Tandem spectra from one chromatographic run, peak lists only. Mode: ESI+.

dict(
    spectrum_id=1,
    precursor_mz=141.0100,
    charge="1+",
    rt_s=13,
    peak_list={58.9538: 6, 82.0140: 14, 100.0244: 100, 101.0251: 7, 113.9638: 3, 117.9906: 17, 118.0350: 34, 119.0360: 3, 123.0403: 2, 128.0194: 4, 130.0168: 3, 136.0012: 13, 138.0006: 4}
)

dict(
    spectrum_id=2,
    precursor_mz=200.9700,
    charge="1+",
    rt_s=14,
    peak_list={80.9480: 8, 100.0244: 15, 105.0033: 11, 110.0087: 9, 128.0193: 100, 129.0204: 29, 130.0168: 38, 146.0299: 18, 176.9802: 9, 177.9794: 7, 185.9855: 56, 186.9845: 52, 190.9889: 16, 197.9924: 13}
)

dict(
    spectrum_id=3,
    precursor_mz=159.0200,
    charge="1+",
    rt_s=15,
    peak_list={58.9539: 10, 64.0162: 10, 90.9767: 8, 99.9800: 8, 117.9906: 100, 118.9913: 6, 136.0013: 90, 137.0017: 7, 141.0067: 3, 154.0117: 5, 159.0175: 4}
)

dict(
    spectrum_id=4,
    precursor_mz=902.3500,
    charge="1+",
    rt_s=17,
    peak_list={80.9481: 100, 82.9451: 37, 96.9219: 18, 98.9196: 10, 138.9073: 10, 140.9046: 4, 196.8650: 17, 198.8622: 16, 200.8602: 4, 254.8227: 13, 256.8203: 21, 258.8193: 11, 430.6971: 3, 432.6953: 3}
)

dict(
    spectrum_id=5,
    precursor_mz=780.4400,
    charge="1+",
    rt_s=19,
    peak_list={80.9481: 100, 82.9451: 31, 96.9220: 7, 138.9065: 7, 140.9037: 3, 196.8652: 17, 198.8629: 11, 254.8240: 16, 256.8210: 18, 258.8184: 4, 314.7798: 3, 372.7383: 4, 430.6973: 4}
)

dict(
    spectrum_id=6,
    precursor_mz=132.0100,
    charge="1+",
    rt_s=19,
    peak_list={58.9538: 59, 59.9546: 4, 76.9641: 4, 86.0965: 20, 86.9928: 3, 99.9799: 8, 100.0244: 26, 105.0034: 10, 108.9902: 11, 117.9905: 100, 118.0350: 8, 118.9914: 7, 119.0191: 5, 127.0008: 9}
)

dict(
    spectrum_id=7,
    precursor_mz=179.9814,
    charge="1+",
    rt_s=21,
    peak_list={64.0162: 9, 73.0288: 2, 80.9481: 9, 82.0139: 17, 82.9450: 13, 100.0244: 100, 101.0254: 4, 118.0350: 33, 119.0363: 2, 128.9509: 4, 157.0188: 4, 162.0919: 4, 174.9755: 2, 179.9812: 47}
)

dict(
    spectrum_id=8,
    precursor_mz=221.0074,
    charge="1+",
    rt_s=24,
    peak_list={64.0161: 11, 80.9480: 7, 82.0138: 11, 84.9598: 12, 90.9768: 11, 100.0244: 42, 118.0351: 16, 179.9812: 99, 180.9821: 7, 184.9799: 12, 197.9917: 100, 198.9263: 9, 202.9977: 7, 216.9367: 7}
)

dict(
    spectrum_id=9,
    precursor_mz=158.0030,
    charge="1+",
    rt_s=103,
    peak_list={55.9349: 12, 74.9312: 12, 76.9282: 5, 78.9972: 7, 90.9478: 3, 97.0077: 38, 106.9921: 40, 116.1072: 4, 125.0027: 100, 125.9612: 2, 128.9509: 12, 135.9456: 7, 146.9614: 8, 153.9561: 5}
)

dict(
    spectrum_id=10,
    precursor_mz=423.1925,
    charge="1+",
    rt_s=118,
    peak_list={98.9845: 5, 167.0470: 66, 253.1199: 100, 254.1231: 5, 298.1778: 24}
)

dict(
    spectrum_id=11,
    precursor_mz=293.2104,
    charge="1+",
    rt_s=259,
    peak_list={55.0183: 30, 57.0703: 33, 67.0547: 26, 69.0702: 22, 79.0545: 18, 80.9481: 19, 81.0700: 33, 93.0701: 20, 97.0649: 100, 107.0851: 24, 149.0963: 20, 247.2058: 31, 275.2006: 41, 293.2092: 64}
)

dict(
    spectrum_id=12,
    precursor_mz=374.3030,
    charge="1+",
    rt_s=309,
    peak_list={57.0704: 3, 80.9480: 3, 82.9453: 1, 135.0804: 1, 233.1525: 3, 343.2271: 16, 374.3035: 100}
)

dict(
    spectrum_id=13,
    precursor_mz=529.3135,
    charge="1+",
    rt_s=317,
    peak_list={57.0704: 10, 59.0611: 7, 73.0287: 7, 82.9452: 8, 101.0710: 14, 175.0733: 7, 177.1130: 7, 191.1044: 23, 210.2649: 7, 529.3135: 100}
)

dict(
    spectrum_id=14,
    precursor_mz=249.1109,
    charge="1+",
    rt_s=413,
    peak_list={59.0496: 3, 80.9481: 19, 87.9769: 2, 124.0872: 27, 125.0713: 3, 139.0263: 3, 162.0429: 100, 166.0976: 3, 190.0973: 6, 207.1244: 5}
)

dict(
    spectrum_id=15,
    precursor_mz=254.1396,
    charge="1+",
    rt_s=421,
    peak_list={50.9923: 3, 74.0133: 3, 79.0776: 3, 80.9480: 25, 87.0441: 13, 172.0876: 7, 224.8824: 3, 244.9145: 4, 254.1404: 100}
)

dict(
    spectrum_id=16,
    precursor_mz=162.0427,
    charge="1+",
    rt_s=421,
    peak_list={90.9768: 5, 98.0003: 5, 121.0163: 80, 121.9999: 3, 122.0716: 5, 122.0840: 6, 139.0268: 99, 140.0821: 3, 162.0429: 100}
)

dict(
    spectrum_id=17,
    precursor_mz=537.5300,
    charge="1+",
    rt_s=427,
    peak_list={63.0858: 3, 64.9578: 4, 80.9480: 9, 82.9453: 6, 105.9742: 3, 106.9378: 4, 114.0310: 4, 134.1343: 4, 281.2957: 30, 282.2783: 100, 282.3058: 5, 283.2823: 5, 299.3064: 26, 484.7373: 5}
)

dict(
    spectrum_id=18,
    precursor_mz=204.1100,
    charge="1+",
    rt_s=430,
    peak_list={90.9767: 20, 121.0163: 9, 121.0762: 8, 139.0264: 12, 162.0428: 100, 162.1034: 9, 162.9067: 6, 162.9981: 12, 163.0864: 6, 163.0984: 12, 164.0813: 7, 186.1032: 8, 187.0971: 7, 204.1136: 67}
)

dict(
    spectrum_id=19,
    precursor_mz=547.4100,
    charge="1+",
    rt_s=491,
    peak_list={80.9481: 100, 82.9449: 11, 90.9768: 42, 158.9642: 22, 184.8887: 7, 206.8934: 7, 216.9230: 62, 226.9522: 7}
)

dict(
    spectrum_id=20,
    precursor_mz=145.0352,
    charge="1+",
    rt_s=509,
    peak_list={56.9653: 4, 62.9295: 6, 84.9599: 100, 85.9631: 3, 97.0078: 4, 99.0440: 3, 100.1121: 7, 102.9703: 24, 103.9555: 3, 116.9720: 2, 118.9675: 3, 120.9809: 10, 121.9662: 36, 122.0193: 52}
)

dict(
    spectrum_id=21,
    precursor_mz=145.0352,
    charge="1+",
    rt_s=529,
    peak_list={56.9653: 4, 71.0494: 3, 84.9598: 100, 85.0286: 4, 85.9631: 2, 97.0077: 4, 99.0442: 8, 100.1121: 4, 102.9703: 26, 120.9808: 9, 121.9662: 4, 122.0193: 44, 127.0391: 3}
)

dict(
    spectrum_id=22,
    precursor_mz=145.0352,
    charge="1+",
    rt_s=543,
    peak_list={56.9653: 3, 71.0494: 3, 84.9598: 100, 85.0286: 4, 85.9631: 3, 97.0078: 3, 99.0442: 9, 100.1121: 4, 102.9703: 22, 120.9809: 12, 121.9662: 4, 122.0193: 51, 127.0390: 3}
)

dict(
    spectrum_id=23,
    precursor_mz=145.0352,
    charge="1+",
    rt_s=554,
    peak_list={56.9652: 4, 71.0494: 3, 81.0336: 2, 84.9598: 100, 85.0285: 3, 85.9632: 2, 97.0077: 4, 99.0441: 9, 100.1120: 3, 102.9703: 23, 120.9808: 10, 121.9661: 4, 122.0193: 56, 127.0391: 3}
)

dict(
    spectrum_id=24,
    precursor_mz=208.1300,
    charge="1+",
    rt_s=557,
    peak_list={50.9308: 3, 58.0656: 4, 80.9481: 7, 84.9598: 100, 102.9705: 25, 120.9808: 14, 125.9865: 20, 143.9970: 56, 149.0598: 52, 150.0663: 4, 162.0072: 4, 184.9696: 13, 203.9393: 11, 208.1331: 39}
)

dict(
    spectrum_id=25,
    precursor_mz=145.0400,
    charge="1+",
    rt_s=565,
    peak_list={56.9652: 3, 71.0494: 3, 84.9599: 100, 85.0286: 4, 85.9632: 2, 97.0077: 5, 99.0441: 8, 100.1121: 4, 102.9703: 24, 120.9810: 11, 121.9662: 3, 122.0193: 54, 127.0390: 2}
)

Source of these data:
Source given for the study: environmental samples
Mass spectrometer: Q Exactive
Preparation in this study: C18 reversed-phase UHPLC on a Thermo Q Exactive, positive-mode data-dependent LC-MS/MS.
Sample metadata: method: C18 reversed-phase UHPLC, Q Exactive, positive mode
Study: EMP 500 Metabolomics
